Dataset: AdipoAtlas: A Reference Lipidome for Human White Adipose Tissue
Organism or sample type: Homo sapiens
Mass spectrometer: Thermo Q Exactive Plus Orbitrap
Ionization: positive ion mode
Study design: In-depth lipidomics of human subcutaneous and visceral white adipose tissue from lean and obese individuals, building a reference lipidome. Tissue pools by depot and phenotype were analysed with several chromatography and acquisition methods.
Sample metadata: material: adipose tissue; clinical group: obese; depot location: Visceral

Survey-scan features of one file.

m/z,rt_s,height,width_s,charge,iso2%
197.001,744,6.7e5,3,-,-
177.114,746,3.2e6,99,-,-
167.129,746,3.0e6,3,1,-
217.120,746,2.8e6,3,1,-
158.093,746,2.7e6,3,-,-
167.093,746,2.4e6,14,-,-
176.093,746,2.0e6,84,-,-
181.109,746,1.9e6,22,-,-
204.125,746,1.9e6,25,1,-
179.129,746,1.9e6,3,-,-
206.140,746,1.7e6,3,1,-
155.129,746,1.7e6,3,-,-
152.118,746,1.6e6,3,-,-
194.140,746,1.5e6,3,1,-
216.124,746,1.4e6,170,-,-
180.124,746,1.3e6,3,-,-
231.135,746,1.3e6,3,-,-
193.109,746,1.2e6,51,-,-
191.129,746,1.1e6,27,-,-
164.093,746,1.1e6,46,1,-
166.109,746,1.1e6,17,-,-
208.119,746,1.1e6,3,-,-
206.104,746,1.0e6,22,-,-
229.120,746,9.7e5,84,-,-
214.108,746,9.7e5,45,-,-
219.135,746,9.6e5,3,-,-
156.113,746,9.2e5,3,-,-
233.151,746,9.0e5,3,-,-
184.108,746,8.5e5,3,-,-
171.124,746,8.1e5,2,-,-
218.104,746,7.9e5,131,1,-
181.145,746,7.7e5,3,-,-
208.156,746,7.3e5,3,-,-
220.156,746,7.3e5,3,-,-
169.145,746,7.0e5,3,-,-
245.151,746,7.0e5,3,-,-
222.135,746,6.9e5,3,-,-
195.124,746,6.6e5,3,-,-
154.134,746,6.4e5,3,-,-
210.135,746,5.8e5,3,-,-
225.135,746,5.7e5,2,-,-
205.120,746,5.6e5,6,-,-
193.145,746,5.5e5,3,-,-
203.129,746,5.5e5,13,-,-
221.151,746,5.2e5,3,-,-
230.140,746,5.2e5,9,-,-
258.146,746,5.0e5,3,-,-
247.130,746,5.0e5,3,-,-
183.124,746,1.1e6,3,-,-
218.140,746,1.1e6,3,-,-
168.113,746,8.4e5,3,-,-
185.103,746,7.0e5,3,-,-
223.119,746,5.6e5,7,-,-
235.167,746,5.1e5,3,-,-
162.090,747,9.2e5,3,-,-
200.997,748,1.7e6,4,1,14
164.921,748,1.4e6,2,-,-
157.975,748,1.1e6,4,-,-
202.975,748,9.7e5,2,-,-
250.051,748,9.2e5,3,-,-
214.084,748,8.1e5,9,-,-
180.895,748,7.6e5,3,-,-
181.029,748,7.6e5,6,-,-
199.999,748,6.3e5,4,-,-
186.996,748,5.2e5,3,-,-
162.113,748,5.2e5,11,-,-
162.103,749,1.4e6,87,-,-
205.109,749,5.2e5,63,-,-
209.103,750,5.2e5,26,-,-
159.031,754,1.0e6,129,-,-
214.084,755,7.6e5,13,-,-
181.029,756,9.2e5,5,-,-
199.999,756,5.5e5,3,-,-
167.093,757,2.5e6,20,-,-
152.082,760,3.0e6,67,-,-
160.074,760,1.5e6,5,-,-
168.077,760,6.6e5,198,-,-
164.921,761,6.7e5,6,-,-
202.975,761,5.7e5,8,-,-
199.001,761,3.3e6,3,-,-
200.997,761,1.4e6,5,-,-
157.975,761,9.8e5,5,-,-
202.109,763,3.1e6,40,-,-
200.093,763,2.4e6,66,-,-
160.074,763,1.9e6,12,-,-
162.090,763,1.3e6,4,-,-
176.106,763,5.9e5,33,-,-
214.084,763,6.5e5,6,-,-
155.974,764,1.2e6,3,-,-
197.001,764,9.1e5,2,-,-
214.095,765,8.2e5,11,-,-
214.108,767,1.0e6,11,-,-
162.090,767,9.0e5,4,-,-
223.064,769,1.2e6,102,-,-
162.090,770,1.0e6,5,-,-
214.095,771,7.3e5,6,-,-
197.001,771,6.0e5,4,-,-
152.118,772,1.4e6,22,-,-
195.124,772,6.1e5,4,-,-
272.162,772,5.2e5,2,-,-
167.093,775,2.1e6,6,-,-
214.108,777,9.3e5,17,-,-
202.975,777,6.6e5,4,-,-
164.921,777,5.4e5,3,-,-
160.074,777,1.5e6,2,-,-
187.098,777,1.3e6,171,-,-
162.090,777,9.5e5,5,-,-
214.084,777,8.3e5,23,-,-
214.095,779,7.5e5,12,-,-
160.074,780,1.6e6,9,-,-
159.067,780,1.6e6,66,-,-
162.090,780,1.1e6,5,-,-
174.090,780,5.7e5,60,-,-
157.076,780,5.1e5,16,-,-
165.114,784,3.0e6,14,-,-
214.095,784,7.6e5,15,-,-
164.921,787,5.5e5,3,-,-
202.975,787,5.0e5,6,-,-
167.093,788,2.2e6,30,-,-
160.074,789,1.9e6,7,-,-
162.090,789,1.2e6,15,-,-
214.085,789,8.0e5,16,-,-
214.085,790,5.8e5,3,-,-
181.029,792,7.4e5,6,-,-
214.095,792,7.2e5,9,-,-
165.114,794,2.0e6,2,-,-
160.023,795,7.1e5,153,-,-
214.085,795,9.1e5,8,-,-
165.114,796,2.4e6,18,-,-
214.095,799,7.3e5,10,-,-
227.104,799,6.6e5,128,1,-
162.090,800,9.5e5,2,-,-
250.051,802,9.1e5,4,-,-
160.074,802,1.9e6,9,-,-
171.067,802,5.6e5,89,-,-
202.109,803,2.9e6,12,-,-
159.067,803,1.7e6,15,-,-
174.078,803,1.0e6,116,1,-
241.120,803,6.0e5,68,-,-
162.090,803,1.0e6,11,-,-
162.078,803,6.9e5,130,-,-
188.093,804,2.4e6,182,-,-
160.074,804,1.9e6,7,-,-
214.108,804,1.1e6,24,-,-
186.078,804,8.3e5,128,-,-
215.104,804,6.1e5,128,-,-
214.085,808,7.9e5,11,-,-
214.095,811,7.2e5,12,-,-
181.029,811,7.6e5,11,-,-
151.098,813,3.3e6,5,-,-
167.093,813,2.1e6,35,-,-
159.067,813,1.4e6,2,-,-
160.074,813,1.6e6,7,-,-
162.090,813,9.0e5,4,-,-
159.067,815,1.3e6,3,-,-
250.051,815,6.7e5,4,-,-
165.114,817,2.1e6,5,-,-
151.098,817,3.2e6,5,-,-
162.103,817,1.2e6,3,-,-
152.082,818,2.7e6,37,-,-
181.029,819,6.8e5,5,-,-
165.114,820,2.3e6,5,-,-
159.067,822,1.5e6,5,-,-
151.098,825,3.6e6,5,-,-
164.921,825,8.2e5,2,-,-
202.975,825,6.8e5,3,-,-
165.114,829,2.4e6,19,-,-
160.075,832,1.7e6,3,-,-
162.103,832,1.2e6,38,-,-
199.098,833,6.2e5,66,-,-
202.109,833,2.6e6,34,-,-
159.067,833,1.6e6,21,1,-
214.108,833,1.0e6,48,-,-
162.090,833,8.9e5,27,-,-
174.090,833,5.3e5,16,1,17
151.098,835,3.6e6,9,-,-
160.075,835,1.6e6,4,-,-
174.090,835,4.9e5,4,-,-
202.975,843,5.7e5,6,-,-
151.098,844,3.5e6,3,-,-
165.114,844,2.3e6,11,-,-
202.109,844,2.5e6,5,-,-
160.075,845,1.6e6,12,-,-
214.084,845,8.5e5,15,-,-
162.090,845,7.9e5,20,-,-
152.082,845,2.4e6,3,-,-
174.090,845,5.5e5,42,-,-
214.095,847,5.6e5,8,-,-
160.074,853,1.4e6,4,-,-
214.085,853,5.6e5,15,-,-
157.975,854,2.9e6,22,-,-
165.114,855,1.8e6,3,-,-
214.085,856,5.5e5,9,-,-
160.074,856,1.4e6,18,-,-
181.029,858,1.4e6,15,1,-
186.996,859,6.3e5,4,-,-
202.975,859,6.3e5,3,-,-
164.921,859,5.8e5,5,-,-
250.051,859,5.4e5,3,-,-
165.114,859,2.4e6,4,-,-
